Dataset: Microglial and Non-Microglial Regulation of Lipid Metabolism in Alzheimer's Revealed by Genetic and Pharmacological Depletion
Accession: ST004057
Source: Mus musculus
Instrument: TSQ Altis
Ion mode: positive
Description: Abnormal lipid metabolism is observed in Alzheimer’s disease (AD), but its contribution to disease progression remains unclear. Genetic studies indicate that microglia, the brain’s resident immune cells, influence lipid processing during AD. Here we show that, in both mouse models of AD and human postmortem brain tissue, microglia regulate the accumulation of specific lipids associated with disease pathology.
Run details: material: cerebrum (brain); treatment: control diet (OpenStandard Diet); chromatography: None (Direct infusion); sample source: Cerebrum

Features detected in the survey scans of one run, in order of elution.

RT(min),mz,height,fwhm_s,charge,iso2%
0.32,583.3,1.6e5,4,-,-
0.32,795.7,1.5e5,4,-,-
0.32,754.8,6.5e4,6,-,-
0.32,755.5,5.2e4,4,-,-
0.32,794.9,3.6e4,3,-,-
0.32,581.7,3.5e4,7,-,-
0.32,505.4,2.1e4,5,-,-
0.32,585.0,2.1e4,8,-,-
0.32,572.8,8.7e3,7,-,-
0.32,894.0,6.4e3,10,-,-
0.33,782.5,1.8e5,4,-,-
0.33,780.6,9.9e4,4,-,-
0.33,786.6,9.2e4,7,-,-
0.33,556.5,4.7e4,5,-,-
0.33,554.3,4.2e4,6,-,-
0.33,549.6,2.7e4,6,-,-
0.33,717.0,2.6e4,4,-,-
0.33,656.8,1.7e4,6,-,-
0.33,610.9,1.6e4,4,-,-
0.33,622.9,1.1e4,4,-,-
0.33,916.5,3.1e3,5,-,-
0.35,650.4,3.5e4,5,-,-
0.35,832.1,1.0e4,7,-,-
0.35,669.8,9.5e3,4,-,-
0.37,636.8,2.5e4,5,-,-
0.67,949.2,2.6e5,25,-,-
0.68,978.8,3.1e5,29,-,-
0.68,994.6,3.0e5,29,-,-
0.70,981.9,2.8e5,8,-,-
0.72,929.2,2.4e5,9,-,-
0.73,934.2,2.7e5,6,-,-
0.75,954.9,2.8e5,14,-,-
0.75,863.3,2.6e5,9,-,-
0.75,893.2,2.2e5,8,-,-
0.77,712.8,2.6e5,10,-,-
0.77,954.1,2.5e5,9,-,-
0.78,826.9,3.0e5,13,-,-
0.78,928.1,2.7e5,13,-,-
0.80,901.3,2.8e5,9,-,-
0.80,960.8,2.8e5,16,-,-
0.80,964.9,2.7e5,6,-,-
0.80,976.4,2.7e5,6,-,-
0.82,883.1,2.9e5,13,-,-
0.82,895.1,2.9e5,5,-,-
0.82,961.8,2.9e5,8,-,-
0.83,935.9,2.9e5,31,-,-
0.83,877.1,2.0e5,12,-,-
0.85,915.2,2.8e5,8,-,-
0.85,984.0,2.6e5,10,-,-
0.87,973.2,3.1e5,263,-,-
0.87,939.8,2.7e5,10,-,-
0.89,825.1,3.0e5,5,-,-
0.89,889.1,2.7e5,8,-,-
0.89,861.9,2.7e5,16,-,-
0.90,665.9,3.0e5,6,-,-
0.90,951.3,2.7e5,16,-,-
0.92,947.1,3.1e5,268,-,-
0.92,973.9,2.6e5,9,-,-
0.92,992.1,2.5e5,251,-,-
0.94,998.2,3.1e5,270,-,-
0.94,950.0,2.8e5,251,-,-
0.95,903.1,3.0e5,260,-,-
0.97,929.1,3.1e5,271,-,-
0.97,965.2,3.0e5,251,-,-
0.97,994.1,2.9e5,13,-,-
0.97,942.2,2.8e5,4,-,-
0.99,960.5,3.0e5,251,-,-
0.99,989.2,2.4e5,262,-,-
1.00,921.1,2.8e5,270,-,-
1.00,944.1,1.8e5,246,-,-
5.02,976.1,3.1e5,254,-,-
5.04,956.4,2.4e5,250,-,-
5.05,931.1,2.9e5,244,-,-
5.05,930.1,2.6e5,14,-,-
5.06,981.1,3.0e5,254,-,-
5.06,986.9,2.9e5,258,-,-
5.09,962.6,3.1e5,270,-,-
5.09,915.9,2.9e5,6,-,-
5.09,965.6,2.8e5,9,-,-
5.10,963.4,3.1e5,268,-,-
5.12,991.8,3.1e5,6,-,-
5.12,948.1,2.8e5,280,-,-
5.14,990.9,3.0e5,13,-,-
5.14,988.9,2.4e5,9,-,-
5.14,953.1,1.8e5,6,-,-
5.16,969.3,2.5e5,6,-,-
5.18,964.6,2.9e5,264,-,-
5.18,984.8,2.5e5,4,-,-
5.20,997.6,2.8e5,258,-,-
5.21,940.3,2.8e5,10,-,-
5.22,974.6,2.8e5,18,-,-
5.22,852.3,2.7e5,6,-,-
5.24,991.6,3.0e5,9,-,-
5.25,981.4,2.7e5,12,-,-
5.28,928.2,2.7e5,6,-,-
5.28,863.1,2.6e5,4,-,-
5.29,953.2,3.0e5,9,-,-
5.29,979.3,2.9e5,6,-,-
5.29,975.7,2.9e5,25,-,-
5.33,889.0,2.9e5,6,-,-
5.33,987.1,2.8e5,10,-,-
5.33,873.0,2.8e5,7,-,-
5.34,946.1,3.0e5,13,-,-
5.34,855.2,2.3e5,10,-,-
5.36,996.5,3.0e5,277,-,-
5.37,956.2,2.8e5,6,-,-
5.38,986.5,3.0e5,22,-,-
5.38,975.3,2.8e5,5,-,-
5.38,935.9,2.7e5,14,-,-
5.38,973.2,2.5e5,18,-,-
5.38,967.0,2.2e5,5,-,-
5.40,947.6,3.0e5,16,-,-
5.40,965.5,2.9e5,16,-,-
5.40,909.2,1.6e5,4,-,-
5.41,985.9,2.9e5,271,-,-
5.44,992.0,3.0e5,23,-,-
5.44,974.7,2.8e5,8,-,-
5.44,950.1,1.9e5,7,-,-
5.44,959.0,1.8e5,4,-,-
5.45,953.6,3.1e5,6,-,-
5.45,931.0,2.9e5,10,1,-
5.45,962.3,2.7e5,24,-,-
5.46,874.0,2.5e5,6,-,-
5.48,942.9,2.7e5,7,-,-
5.49,857.2,3.1e5,8,-,-
5.49,987.2,2.4e5,15,-,-
5.50,907.1,3.1e5,15,-,-
5.52,981.3,2.9e5,6,-,-
5.52,998.4,2.6e5,14,-,-
5.56,989.7,3.1e5,30,-,-
5.56,940.3,3.1e5,27,-,-
5.56,985.0,2.8e5,25,-,-
5.56,877.3,2.6e5,8,-,-
5.57,991.6,2.9e5,4,-,-
5.60,984.1,3.0e5,6,-,-
5.60,991.9,2.8e5,10,-,-
5.61,957.2,2.8e5,32,-,-
5.62,975.0,2.9e5,13,-,-
5.62,943.2,2.7e5,7,-,-
5.68,961.3,3.0e5,7,-,-
5.69,934.0,3.0e5,19,-,-
5.69,959.4,2.8e5,7,-,-
5.70,927.0,3.1e5,12,-,-
5.70,978.1,3.0e5,14,-,-
5.70,969.1,2.8e5,7,-,-
5.72,911.0,2.5e5,5,-,-
5.74,966.0,3.0e5,10,-,-
5.76,995.4,3.1e5,25,1,-
5.76,967.2,3.0e5,25,-,-
5.76,983.1,2.8e5,21,-,-
5.78,956.0,3.0e5,41,-,-
5.78,993.4,3.0e5,9,-,-
5.78,971.5,2.9e5,7,-,-
5.78,959.1,2.7e5,6,-,-
5.82,992.4,3.0e5,18,-,-
5.84,951.7,3.0e5,8,-,-
5.84,926.9,2.9e5,10,-,-
5.85,995.8,2.9e5,9,-,-
5.85,935.1,2.4e5,10,-,-
5.86,977.1,2.8e5,13,-,-
5.86,939.0,2.4e5,10,-,-
5.88,933.0,2.9e5,6,-,-
5.88,931.3,2.6e5,6,-,-
5.89,979.3,2.8e5,14,-,-
5.91,996.0,2.8e5,3,-,-
5.91,950.1,2.6e5,18,-,-
5.93,961.1,2.5e5,13,-,-
5.95,999.4,3.1e5,35,-,-
5.96,993.6,2.9e5,9,-,-
5.96,880.0,2.3e5,7,-,-
5.97,992.1,2.8e5,18,-,-
6.00,985.3,3.0e5,8,-,-
6.01,879.0,3.0e5,7,-,-
6.01,990.0,2.8e5,6,-,-
6.04,995.6,3.1e5,22,-,-
6.04,956.9,3.0e5,34,-,-
6.04,966.3,3.0e5,18,-,-
6.04,991.7,3.0e5,14,-,-
6.04,963.3,2.6e5,5,-,-
6.05,909.1,2.9e5,8,-,-
6.05,958.2,2.6e5,10,-,-
6.05,940.2,2.6e5,8,-,-
6.05,980.3,2.5e5,26,-,-
6.07,943.3,2.9e5,7,-,-
6.07,937.1,2.9e5,28,-,-
6.07,983.1,2.9e5,8,-,-
6.08,932.2,3.0e5,20,-,-
6.08,990.5,2.4e5,7,-,-
6.09,962.9,3.1e5,10,-,-
6.09,872.1,3.0e5,7,-,-
6.09,985.6,2.8e5,9,-,-
6.09,975.0,2.7e5,12,-,-
6.11,953.6,3.1e5,18,-,-
6.11,890.9,2.6e5,4,-,-
6.12,889.1,3.0e5,9,-,-
6.12,957.4,3.0e5,10,-,-
6.12,949.1,2.2e5,7,-,-
6.13,977.5,2.9e5,9,-,-
6.16,936.1,2.9e5,38,-,-
6.17,994.5,2.7e5,25,-,-
